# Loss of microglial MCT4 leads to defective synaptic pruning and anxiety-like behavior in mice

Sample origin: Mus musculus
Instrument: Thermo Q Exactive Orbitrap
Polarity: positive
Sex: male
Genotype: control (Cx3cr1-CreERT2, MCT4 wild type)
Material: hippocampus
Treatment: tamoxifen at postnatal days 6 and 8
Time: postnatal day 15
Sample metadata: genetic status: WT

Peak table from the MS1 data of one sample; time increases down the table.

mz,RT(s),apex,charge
86.097,210,3.6e4,-
144.977,210,2.5e4,-
144.988,210,1.6e4,-
147.978,210,1.1e4,-
156.042,210,8.9e3,-
106.039,210,8.3e3,-
290.847,210,7.5e3,-
152.022,210,7.2e3,-
294.939,210,5.9e3,-
81.393,210,4.2e3,-
90.065,210,3.9e3,-
810.504,210,3.8e3,-
358.835,210,3.7e3,-
179.064,210,3.0e3,-
120.081,210,2.7e3,-
90.055,210,2.7e3,-
140.082,210,4.2e3,-
388.306,211,4.7e3,-
397.325,211,2.9e3,-
87.062,211,2.8e3,-
116.082,211,2.2e3,-
170.097,211,4.1e5,-
153.139,211,2.2e5,-
147.984,211,5.6e4,-
145.980,211,2.1e4,-
258.900,211,1.1e4,-
124.923,211,7.5e3,-
848.558,211,6.9e3,1
103.006,211,4.2e3,-
494.810,211,3.0e3,-
69.045,212,2.6e5,-
103.955,212,7.8e4,1
84.045,212,6.5e4,1
114.066,212,6.0e4,-
74.097,212,5.0e4,-
122.925,212,4.9e4,-
79.990,212,4.0e4,-
106.951,212,1.4e4,-
84.058,212,1.1e4,-
206.886,212,8.3e3,-
84.911,212,4.8e3,-
81.988,212,4.6e3,-
426.823,212,3.4e3,-
155.155,212,3.3e3,-
112.896,212,2.7e3,-
326.887,212,2.5e3,-
90.977,212,1.6e5,-
94.065,212,6.2e3,-
88.112,212,3.7e3,-
121.966,212,2.8e3,-
146.977,213,1.5e4,-
110.522,213,3.3e3,-
330.337,213,6.4e3,-
144.992,213,4.7e3,-
413.267,213,4.5e3,-
795.069,213,3.5e3,-
381.330,213,2.5e3,-
798.091,213,2.5e3,-
153.139,214,2.6e5,-
124.087,214,2.2e5,-
393.298,214,1.2e5,1
144.989,214,1.5e4,-
371.316,214,1.4e4,-
788.523,214,1.2e4,-
815.541,214,1.2e4,-
86.950,214,8.5e3,-
199.181,214,6.9e3,-
81.393,214,6.3e3,-
740.523,214,6.2e3,-
256.152,214,5.5e3,-
813.524,214,4.4e3,-
610.185,214,4.1e3,-
804.552,214,4.1e3,1
87.062,214,3.8e3,-
146.988,214,3.8e3,-
226.159,214,3.5e3,-
110.522,214,3.4e3,-
112.021,214,3.2e3,-
105.003,214,3.0e3,-
752.554,214,3.0e3,-
406.330,214,2.9e3,-
85.393,214,2.8e3,-
90.177,214,2.6e3,-
819.574,214,2.4e3,-
821.085,214,2.3e3,-
83.061,214,7.3e5,1
85.040,214,8.1e3,-
100.063,214,8.0e3,-
824.557,215,3.6e3,-
744.552,215,2.3e3,-
310.311,216,7.1e3,-
366.374,216,6.0e3,-
918.543,216,3.5e3,-
87.062,216,3.5e3,-
820.582,216,2.5e3,-
170.097,217,3.5e5,-
153.139,217,2.2e5,-
324.244,217,6.0e4,1
103.955,217,5.1e4,-
86.097,217,3.2e4,-
799.545,217,1.6e4,-
162.626,217,1.5e4,2
242.284,217,1.4e4,1
344.280,217,1.3e4,1
274.873,217,1.1e4,-
794.565,217,1.1e4,1
258.900,217,7.5e3,-
550.629,217,5.4e3,-
769.054,217,5.0e3,-
312.326,217,4.2e3,-
340.358,217,3.0e3,-
410.848,217,2.8e3,-
120.081,217,2.8e3,-
292.846,217,2.5e3,-
814.626,217,2.3e3,-
69.045,217,2.7e5,-
124.087,217,1.8e5,-
90.977,217,1.5e5,-
116.107,217,4.9e4,1
79.990,217,3.4e4,-
88.076,217,2.5e4,-
84.058,217,1.3e4,-
401.342,217,1.2e4,-
106.951,217,9.4e3,-
100.112,217,7.2e3,-
148.936,217,5.4e3,-
342.862,217,3.5e3,-
821.590,217,3.0e3,2
121.966,217,2.6e3,-
384.348,217,2.3e3,-
876.571,218,3.1e3,-
796.584,218,1.0e4,-
112.051,218,2.3e3,-
144.988,219,1.3e4,-
156.042,219,8.8e3,-
342.337,219,8.5e3,-
375.215,219,8.3e3,-
510.784,219,3.2e3,-
140.069,219,2.7e3,-
526.758,219,2.7e3,-
742.536,219,2.5e3,-
759.070,219,3.4e3,-
87.062,219,2.5e3,-
772.581,220,5.5e3,-
702.215,220,4.2e3,-
704.213,220,2.3e3,-
84.058,221,9.8e3,-
304.285,221,7.5e3,-
86.097,222,6.6e4,1
102.091,222,2.0e4,-
151.123,222,2.8e3,-
74.071,222,1.4e5,-
114.066,222,9.9e4,-
104.107,222,9.0e4,-
122.925,222,5.3e4,-
79.990,222,4.9e4,-
94.065,222,1.3e4,-
106.951,222,1.3e4,-
152.022,222,1.2e4,-
124.923,222,9.3e3,-
190.912,222,8.6e3,-
206.886,222,7.4e3,-
140.082,222,6.3e3,-
81.988,222,5.0e3,-
99.055,222,4.7e3,-
96.922,222,3.7e3,-
276.872,222,3.1e3,-
99.092,222,3.0e3,-
72.068,222,2.8e3,-
105.047,222,2.7e3,-
153.139,223,2.2e5,-
784.076,223,4.7e3,1
132.048,223,3.0e3,-
338.342,223,1.7e5,1
758.063,223,6.0e3,-
796.077,223,4.0e3,-
146.987,223,3.8e3,-
367.337,223,3.1e3,-
551.632,223,3.0e3,-
794.062,223,2.6e3,-
81.617,223,2.5e3,-
84.045,224,5.5e4,-
342.337,224,6.9e3,-
144.990,224,3.2e3,-
797.086,224,6.2e3,-
84.284,225,3.0e3,-
771.576,226,8.8e3,-
751.546,226,7.6e3,-
746.511,226,6.2e3,-
797.589,226,5.7e3,-
782.062,226,4.1e3,-
810.601,226,3.9e5,1
132.003,227,7.4e5,-
782.568,227,6.8e5,1
732.554,227,5.9e5,1
86.097,227,5.7e5,-
194.118,227,4.8e5,-
81.045,227,3.5e5,-
118.086,227,2.3e5,-
786.601,227,2.3e5,-
